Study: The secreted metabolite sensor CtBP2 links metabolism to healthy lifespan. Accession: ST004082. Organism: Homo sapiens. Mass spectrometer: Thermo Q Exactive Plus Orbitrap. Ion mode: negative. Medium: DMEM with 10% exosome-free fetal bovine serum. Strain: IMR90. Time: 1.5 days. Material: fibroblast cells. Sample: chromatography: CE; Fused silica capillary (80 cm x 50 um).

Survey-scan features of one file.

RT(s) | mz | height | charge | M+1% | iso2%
306 | 278.056 | 5.1e3 | - | - | -
307 | 390.900 | 6.9e3 | - | - | -
307 | 214.002 | 2.0e4 | 1 | 8 | -
307 | 73.029 | 1.1e4 | - | - | -
308 | 116.983 | 7.8e4 | - | - | -
308 | 79.957 | 3.0e4 | - | - | -
308 | 409.956 | 6.2e3 | - | - | -
308 | 186.965 | 9.2e4 | 1 | 2 | 2
308 | 417.937 | 2.1e4 | - | - | -
308 | 174.947 | 1.7e4 | - | - | -
308 | 75.561 | 1.4e4 | - | - | -
308 | 76.970 | 1.0e4 | - | - | -
308 | 640.929 | 9.4e3 | - | - | -
308 | 502.040 | 6.5e3 | - | - | -
308 | 98.974 | 5.5e3 | - | - | -
309 | 311.979 | 6.1e3 | - | - | -
310 | 542.952 | 1.9e4 | 1 | 9 | -
310 | 223.980 | 9.1e3 | - | - | -
310 | 125.007 | 9.0e3 | - | - | -
310 | 431.101 | 8.2e3 | - | - | -
310 | 765.944 | 5.0e3 | - | - | -
310 | 131.046 | 1.8e5 | - | - | -
310 | 94.981 | 2.5e4 | - | - | -
310 | 214.002 | 2.4e4 | - | - | -
310 | 792.982 | 7.6e3 | - | - | -
311 | 229.023 | 3.3e4 | - | - | -
312 | 79.957 | 5.8e4 | - | - | -
312 | 186.965 | 3.8e4 | - | - | -
312 | 667.967 | 1.5e4 | 1 | 12 | -
312 | 436.994 | 1.3e4 | - | - | -
312 | 499.051 | 1.2e4 | - | - | -
312 | 474.009 | 8.6e3 | - | - | -
312 | 472.013 | 5.8e4 | - | - | -
312 | 569.990 | 2.6e4 | - | - | -
312 | 125.011 | 2.5e4 | - | - | -
312 | 124.005 | 9.8e3 | - | - | -
312 | 464.031 | 7.8e3 | - | - | -
312 | 722.042 | 6.6e3 | - | - | -
312 | 446.971 | 6.3e3 | - | - | -
313 | 131.046 | 2.2e5 | - | - | -
313 | 300.181 | 3.1e4 | 1 | 17 | -
313 | 820.019 | 7.8e3 | - | - | -
313 | 985.898 | 5.8e3 | - | - | -
313 | 986.500 | 5.0e3 | - | - | -
314 | 221.984 | 1.8e5 | - | - | -
314 | 319.961 | 2.7e4 | - | - | -
314 | 597.028 | 1.9e4 | - | - | -
314 | 695.004 | 1.4e4 | 1 | 14 | -
314 | 125.007 | 1.1e4 | - | - | -
314 | 986.300 | 7.6e3 | - | - | -
314 | 374.036 | 7.6e3 | - | - | -
314 | 243.966 | 6.0e3 | - | - | -
314 | 986.099 | 5.6e3 | - | - | -
314 | 125.004 | 5.2e3 | - | - | -
314 | 249.022 | 1.5e5 | 1 | 5 | 9
314 | 346.998 | 4.4e4 | 1 | 5 | 4
314 | 444.975 | 4.3e4 | - | - | -
314 | 76.970 | 1.0e4 | - | - | -
314 | 256.061 | 9.6e3 | - | - | -
314 | 271.004 | 8.7e3 | - | - | -
314 | 556.115 | 6.0e3 | - | - | -
315 | 306.086 | 9.8e4 | 1 | 10 | -
315 | 529.078 | 9.2e3 | - | - | -
315 | 229.023 | 5.4e4 | 1 | 5 | -
315 | 313.125 | 2.7e4 | 1 | 10 | -
315 | 113.036 | 1.9e4 | - | - | -
315 | 114.020 | 9.6e3 | - | - | -
316 | 75.561 | 1.4e4 | - | - | -
317 | 96.960 | 2.1e4 | - | - | -
317 | 176.936 | 2.1e4 | - | - | -
317 | 75.009 | 7.6e3 | - | - | -
318 | 94.981 | 3.4e4 | - | - | -
318 | 754.360 | 5.3e3 | 2 | 92 | -
318 | 182.075 | 4.7e4 | 1 | 23 | -
318 | 108.996 | 2.6e4 | - | - | -
318 | 363.150 | 1.2e4 | 1 | 13 | -
318 | 163.061 | 1.0e4 | - | - | -
318 | 177.040 | 8.8e3 | - | - | -
318 | 156.991 | 6.5e3 | - | - | -
318 | 181.076 | 6.0e3 | - | - | -
318 | 301.030 | 5.4e3 | - | - | -
318 | 281.053 | 5.0e3 | - | - | -
318 | 461.127 | 4.9e3 | - | - | -
320 | 75.562 | 1.6e4 | - | - | -
320 | 73.029 | 1.1e4 | - | - | -
321 | 680.730 | 5.0e3 | 2 | 61 | -
321 | 176.936 | 2.5e4 | - | - | -
322 | 76.970 | 1.3e4 | - | - | -
322 | 75.561 | 1.4e4 | - | - | -
322 | 166.051 | 5.2e3 | - | - | -
323 | 164.039 | 1.6e4 | - | - | -
324 | 991.692 | 1.5e4 | - | - | -
324 | 403.139 | 1.6e4 | - | - | -
324 | 141.017 | 1.4e4 | - | - | -
324 | 75.009 | 1.4e4 | - | - | -
324 | 87.009 | 1.2e4 | - | - | -
324 | 163.061 | 1.1e4 | - | - | -
324 | 361.135 | 9.5e3 | - | - | -
324 | 118.998 | 7.1e3 | - | - | -
324 | 133.014 | 6.7e3 | - | - | -
324 | 181.068 | 6.5e3 | - | - | -
324 | 117.019 | 6.1e3 | - | - | -
324 | 161.045 | 5.9e3 | - | - | -
324 | 175.025 | 5.6e3 | - | - | -
324 | 71.014 | 5.2e3 | - | - | -
324 | 163.025 | 4.9e3 | - | - | -
325 | 991.492 | 1.6e4 | - | - | -
325 | 708.063 | 1.0e4 | - | - | -
325 | 741.070 | 7.9e3 | 3 | 111 | -
325 | 708.206 | 6.5e3 | - | - | -
325 | 991.091 | 5.9e3 | 1 | 90 | -
326 | 319.037 | 9.7e4 | 1 | 8 | 4
326 | 417.014 | 3.1e4 | 1 | 10 | 5
326 | 176.936 | 2.9e4 | - | - | -
326 | 612.967 | 1.3e4 | - | - | -
326 | 991.893 | 9.2e3 | - | - | -
326 | 134.028 | 7.8e3 | - | - | -
326 | 707.919 | 5.3e3 | - | - | -
326 | 825.907 | 5.1e3 | 3 | 128 | -
326 | 514.990 | 1.3e4 | - | - | -
326 | 991.291 | 1.2e4 | 1 | 27 | -
326 | 341.146 | 1.2e4 | 1 | 14 | -
326 | 98.974 | 7.0e3 | - | - | -
326 | 284.125 | 6.3e3 | - | - | -
326 | 710.944 | 6.1e3 | - | - | -
327 | 73.029 | 1.1e4 | - | - | -
327 | 279.048 | 2.3e5 | 1 | 8 | -
327 | 377.025 | 7.4e4 | 1 | 7 | -
327 | 179.056 | 1.5e4 | 1 | 8 | -
327 | 277.033 | 1.3e4 | - | - | -
327 | 105.019 | 1.1e4 | - | - | -
327 | 239.077 | 1.0e4 | - | - | -
327 | 363.150 | 1.0e4 | 1 | 18 | -
327 | 223.082 | 7.3e3 | - | - | -
327 | 211.082 | 6.4e3 | - | - | -
327 | 461.127 | 6.1e3 | - | - | -
327 | 113.024 | 5.9e3 | - | - | -
328 | 614.241 | 1.2e4 | 1 | 24 | -
328 | 103.004 | 1.0e4 | - | - | -
328 | 75.561 | 1.5e4 | - | - | -
330 | 357.141 | 3.4e4 | 1 | 17 | -
330 | 455.118 | 1.6e4 | 1 | 17 | -
333 | 671.262 | 1.3e4 | 1 | 25 | -
334 | 657.247 | 6.9e3 | 1 | 40 | -
335 | 76.970 | 1.6e4 | - | - | -
335 | 452.188 | 1.0e4 | 1 | 28 | -
335 | 98.974 | 6.5e3 | - | - | -
336 | 108.996 | 3.5e4 | - | - | -
336 | 94.981 | 4.7e4 | - | - | -
337 | 76.970 | 1.8e4 | - | - | -
337 | 438.172 | 1.1e4 | 1 | 14 | -
337 | 108.996 | 3.6e4 | - | - | -
338 | 94.981 | 4.6e4 | - | - | -
338 | 151.040 | 2.3e4 | 1 | 7 | -
338 | 254.913 | 6.6e3 | - | - | -
338 | 98.974 | 6.2e3 | - | - | -
339 | 216.928 | 9.0e3 | - | - | -
339 | 352.890 | 6.0e3 | - | - | -
340 | 334.879 | 1.4e4 | - | - | -
340 | 155.002 | 1.3e4 | - | - | -
340 | 236.902 | 1.1e4 | - | - | -
340 | 510.858 | 5.0e3 | - | - | -
340 | 180.033 | 4.5e4 | 1 | 5 | 5
340 | 278.010 | 1.6e4 | - | - | -
341 | 76.970 | 1.8e4 | - | - | -
341 | 603.278 | 7.1e3 | 1 | 37 | -
341 | 194.937 | 1.2e4 | - | - | -
341 | 432.856 | 7.8e3 | - | - | -
343 | 292.923 | 1.1e5 | - | - | -
343 | 488.877 | 2.2e4 | - | - | -
343 | 75.561 | 1.8e4 | - | - | -
343 | 512.822 | 1.8e4 | - | - | -
343 | 260.125 | 8.2e3 | - | - | -
343 | 414.845 | 6.1e3 | - | - | -
343 | 314.905 | 5.2e3 | - | - | -
343 | 176.936 | 3.4e4 | - | - | -
343 | 586.854 | 1.3e4 | - | - | -
343 | 564.303 | 7.4e3 | 1 | 37 | -
344 | 610.799 | 2.1e4 | - | - | -
344 | 158.925 | 9.9e3 | - | - | -
344 | 390.900 | 5.5e4 | - | - | -
344 | 412.882 | 7.0e3 | - | - | -
345 | 94.981 | 4.7e4 | - | - | -
345 | 108.996 | 4.1e4 | - | - | -
345 | 76.970 | 1.8e4 | - | - | -
345 | 632.204 | 6.6e3 | 1 | 29 | -
346 | 619.288 | 1.6e4 | 1 | 36 | -
346 | 452.167 | 1.3e4 | 1 | 23 | -
346 | 595.288 | 5.9e3 | 1 | 33 | -
346 | 84.455 | 1.1e4 | - | - | -
348 | 711.089 | 2.2e5 | 2 | 47 | -
348 | 662.603 | 1.6e5 | 1 | 9 | -
348 | 73.569 | 1.3e5 | - | - | -
348 | 540.053 | 1.3e5 | 1 | 15 | 4
348 | 758.090 | 1.1e5 | 1 | 27 | -
348 | 993.657 | 6.8e4 | 2 | 63 | -
348 | 682.014 | 4.8e4 | 1 | 14 | -
348 | 1042.645 | 4.1e4 | 2 | 78 | -
348 | 73.568 | 2.6e4 | - | - | -
348 | 84.455 | 2.4e4 | - | - | -
348 | 73.680 | 2.0e4 | - | - | -
348 | 782.061 | 8.7e3 | 1 | 27 | -
348 | 760.580 | 8.7e3 | - | - | -
348 | 96.960 | 7.0e3 | - | - | -
348 | 858.056 | 1.3e5 | 1 | 26 | 8
348 | 907.044 | 8.4e3 | 2 | 60 | -
348 | 710.095 | 7.9e3 | - | - | -
348 | 84.567 | 5.4e3 | - | - | -
349 | 956.034 | 2.8e4 | 1 | 24 | -
349 | 76.970 | 1.3e4 | - | - | -
349 | 201.124 | 4.9e3 | - | - | -
349 | 274.141 | 2.0e4 | 1 | 14 | -
350 | 260.125 | 7.7e3 | - | - | -
350 | 98.974 | 8.2e3 | - | - | -
350 | 216.099 | 6.2e3 | - | - | -
351 | 194.946 | 2.6e5 | 1 | 0 | -
351 | 174.947 | 4.7e4 | - | - | -
351 | 488.877 | 3.1e4 | - | - | -
351 | 492.194 | 6.1e3 | - | - | -
351 | 202.083 | 5.9e3 | - | - | -
352 | 80.963 | 5.0e3 | - | - | -
352 | 181.072 | 7.0e4 | 1 | 6 | -
352 | 279.048 | 2.3e4 | - | - | -
352 | 241.093 | 1.7e4 | - | - | -
352 | 377.025 | 1.2e4 | - | - | -
352 | 447.209 | 8.1e3 | 1 | 18 | -
352 | 567.701 | 7.8e3 | 2 | 62 | -
353 | 292.923 | 1.4e5 | - | - | -
353 | 390.900 | 6.2e4 | - | - | -
353 | 176.936 | 3.6e4 | - | - | -
354 | 258.146 | 1.2e4 | 1 | 11 | -
354 | 207.044 | 1.2e4 | - | - | -
354 | 288.131 | 5.3e3 | - | - | -
354 | 305.021 | 5.0e3 | - | - | -
354 | 75.561 | 1.7e4 | - | - | -
354 | 635.679 | 5.8e3 | 2 | 65 | -
355 | 243.171 | 1.1e4 | 1 | 13 | -
355 | 433.194 | 7.2e3 | - | - | -
355 | 94.981 | 5.0e4 | - | - | -
355 | 515.170 | 2.1e4 | 1 | 24 | -
355 | 254.913 | 6.6e3 | - | - | -
356 | 76.970 | 1.7e4 | - | - | -
356 | 108.996 | 3.5e4 | - | - | -
356 | 96.960 | 1.9e4 | - | - | -
356 | 334.879 | 1.5e4 | - | - | -
356 | 236.902 | 1.1e4 | - | - | -
357 | 485.282 | 5.4e4 | 1 | 34 | 6
357 | 583.259 | 7.3e3 | 1 | 35 | -
357 | 547.282 | 6.8e3 | - | - | -
357 | 229.155 | 2.0e4 | 1 | 13 | -
357 | 404.167 | 5.7e3 | 1 | 13 | -
358 | 181.072 | 4.9e4 | 1 | 8 | -
358 | 279.048 | 1.7e4 | - | - | -
358 | 241.093 | 1.4e4 | - | - | -
358 | 244.130 | 1.4e4 | - | - | -
358 | 201.124 | 1.2e4 | 1 | 8 | -
358 | 487.665 | 8.4e3 | 2 | 34 | -
358 | 187.109 | 7.3e3 | - | - | -
358 | 479.197 | 6.8e3 | 1 | 19 | -
358 | 377.025 | 6.5e3 | - | - | -
358 | 154.947 | 6.5e3 | - | - | -
358 | 421.157 | 5.9e3 | - | - | -
358 | 405.162 | 5.8e3 | - | - | -
358 | 73.029 | 1.3e4 | - | - | -
358 | 217.119 | 1.1e4 | - | - | -
359 | 94.981 | 5.1e4 | - | - | -
359 | 75.562 | 1.9e4 | - | - | -
359 | 76.970 | 1.8e4 | - | - | -
359 | 98.974 | 7.7e3 | - | - | -
359 | 307.114 | 5.0e3 | - | - | -
359 | 176.936 | 3.4e4 | - | - | -
359 | 585.076 | 1.5e4 | 1 | 17 | -
359 | 317.125 | 5.4e3 | 1 | 15 | -
360 | 547.121 | 2.0e4 | 1 | 18 | -
360 | 487.100 | 1.7e4 | 1 | 22 | -
360 | 145.062 | 1.2e4 | - | - | -
360 | 683.054 | 5.7e3 | - | - | -
360 | 231.135 | 7.1e3 | - | - | -
360 | 247.112 | 6.8e3 | - | - | -
360 | 510.858 | 5.0e3 | - | - | -
361 | 158.925 | 1.1e4 | - | - | -
361 | 445.157 | 7.4e3 | 1 | 24 | -
361 | 568.268 | 5.5e3 | 1 | 33 | -
361 | 217.119 | 7.1e4 | 1 | 9 | -
361 | 187.109 | 1.7e4 | 1 | 9 | -
361 | 230.114 | 5.1e3 | - | - | -
362 | 315.096 | 1.2e4 | 1 | 9 | -
362 | 494.252 | 6.1e3 | 1 | 22 | -
363 | 387.117 | 9.9e4 | 1 | 14 | 2
363 | 181.072 | 7.2e4 | 1 | 7 | -
363 | 279.048 | 2.5e4 | - | - | -
363 | 241.093 | 2.1e4 | - | - | -
363 | 485.094 | 1.4e4 | 1 | 14 | -
363 | 583.071 | 1.3e4 | - | - | -
363 | 377.025 | 1.2e4 | - | - | -
363 | 329.233 | 6.6e3 | 1 | 17 | -
364 | 94.981 | 4.9e4 | - | - | -
364 | 173.093 | 8.6e3 | 1 | 10 | -
364 | 174.947 | 4.3e4 | - | - | -
364 | 176.936 | 3.6e4 | - | - | -
364 | 76.970 | 1.9e4 | - | - | -
364 | 315.254 | 6.9e3 | - | - | -
364 | 196.950 | 5.0e3 | - | - | -
365 | 216.928 | 9.2e3 | - | - | -
365 | 203.104 | 6.1e3 | - | - | -
366 | 376.101 | 5.1e3 | - | - | -
366 | 425.138 | 7.9e3 | 1 | 31 | -
367 | 445.053 | 2.1e5 | 1 | 13 | 2
367 | 543.029 | 3.6e4 | 1 | 14 | 3
367 | 641.006 | 1.6e4 | 1 | 14 | -
367 | 738.983 | 1.2e4 | - | - | -
367 | 96.960 | 9.8e3 | - | - | -
367 | 836.962 | 6.1e3 | - | - | -
367 | 377.025 | 5.2e3 | - | - | -
368 | 299.259 | 9.2e3 | 1 | 24 | -
368 | 98.974 | 8.1e3 | - | - | -
368 | 75.561 | 1.8e4 | - | - | -
368 | 155.002 | 1.4e4 | - | - | -
368 | 308.125 | 6.6e3 | - | - | -
369 | 108.996 | 4.1e4 | - | - | -
369 | 236.902 | 1.3e4 | - | - | -
369 | 327.135 | 5.7e3 | 1 | 21 | -
369 | 445.126 | 1.2e4 | 2 | 39 | -
369 | 279.048 | 1.1e4 | - | - | -
369 | 135.045 | 8.6e3 | - | - | -
369 | 397.226 | 6.9e3 | 1 | 25 | -
370 | 94.981 | 4.7e4 | - | - | -
370 | 108.996 | 3.7e4 | - | - | -
370 | 297.243 | 1.6e4 | 1 | 23 | -
370 | 429.058 | 1.1e4 | 1 | 16 | -
370 | 295.228 | 8.0e3 | 1 | 24 | -
370 | 73.029 | 1.2e4 | - | - | -
371 | 76.970 | 1.8e4 | - | - | -
371 | 131.046 | 1.7e4 | - | - | -
372 | 412.882 | 7.4e3 | - | - | -
372 | 229.023 | 9.4e3 | - | - | -
373 | 131.046 | 2.9e4 | 1 | 5 | -
373 | 484.213 | 5.2e3 | - | - | -
373 | 277.155 | 1.3e4 | 1 | 18 | -
374 | 386.236 | 1.1e4 | 1 | 25 | -
374 | 271.228 | 7.2e3 | 1 | 22 | -
374 | 273.120 | 1.0e4 | - | - | -
374 | 421.226 | 6.9e3 | - | - | -
375 | 586.854 | 1.6e4 | - | - | -
375 | 335.074 | 1.2e4 | 1 | 13 | -
375 | 378.133 | 7.5e3 | - | - | -
376 | 529.012 | 1.6e4 | 1 | 9 | -
377 | 333.059 | 2.0e5 | 1 | 11 | 2
377 | 431.036 | 2.4e4 | - | - | -
377 | 626.990 | 1.0e4 | - | - | -
377 | 96.959 | 6.1e3 | - | - | -
378 | 174.947 | 3.5e4 | - | - | -
378 | 377.113 | 2.4e4 | 1 | 16 | -
378 | 364.118 | 1.3e4 | 1 | 16 | -
378 | 376.118 | 1.1e4 | 1 | 17 | 37
378 | 353.200 | 1.1e4 | 1 | 16 | -
378 | 475.090 | 7.2e3 | - | - | -
378 | 451.177 | 5.7e3 | - | - | -
379 | 324.093 | 5.0e4 | 1 | 15 | -
379 | 231.135 | 1.3e4 | 1 | 11 | -
379 | 422.070 | 1.3e4 | - | - | -
379 | 378.097 | 1.1e4 | - | - | -
379 | 520.047 | 8.4e3 | - | - | -
379 | 289.165 | 4.5e4 | 1 | 15 | -
379 | 307.114 | 3.3e4 | 1 | 16 | -
379 | 405.091 | 1.3e4 | 1 | 13 | -
379 | 503.068 | 7.7e3 | - | - | -
379 | 618.024 | 6.1e3 | - | - | -
379 | 601.045 | 5.0e3 | - | - | -
380 | 308.098 | 2.0e5 | 1 | 11 | 1
380 | 406.075 | 5.8e4 | 1 | 12 | 3
380 | 504.052 | 3.9e4 | 1 | 13 | -
380 | 602.028 | 3.5e4 | 1 | 14 | -
380 | 269.212 | 1.2e4 | 1 | 22 | -
380 | 277.181 | 9.0e3 | 1 | 32 | -
380 | 700.006 | 7.4e3 | 1 | 25 | -
381 | 343.091 | 5.3e4 | 1 | 11 | -
381 | 75.561 | 2.0e4 | - | - | -
381 | 441.068 | 6.5e3 | - | - | -
382 | 390.097 | 2.0e4 | 1 | 21 | -
382 | 176.936 | 3.7e4 | - | - | -
382 | 76.970 | 1.7e4 | - | - | -
382 | 246.109 | 1.1e4 | 1 | 14 | -
382 | 251.103 | 7.2e3 | - | - | -
382 | 362.102 | 7.1e3 | - | - | -
383 | 108.996 | 3.7e4 | - | - | -
383 | 610.799 | 2.6e4 | - | - | -
383 | 512.822 | 2.0e4 | 1 | 6 | -
383 | 290.088 | 2.0e4 | 1 | 15 | -
383 | 388.065 | 9.3e3 | 1 | 14 | -
383 | 257.151 | 7.8e3 | - | - | -
383 | 352.890 | 5.8e3 | - | - | -
384 | 270.207 | 1.9e4 | 1 | 26 | -
384 | 371.059 | 8.2e3 | 1 | 24 | -
384 | 414.845 | 6.1e3 | - | - | -
384 | 279.233 | 9.7e3 | 1 | 32 | -
385 | 108.996 | 3.8e4 | - | - | -
385 | 76.970 | 2.0e4 | - | - | -
385 | 280.103 | 1.7e4 | 1 | 13 | -
385 | 378.080 | 7.9e3 | - | - | -
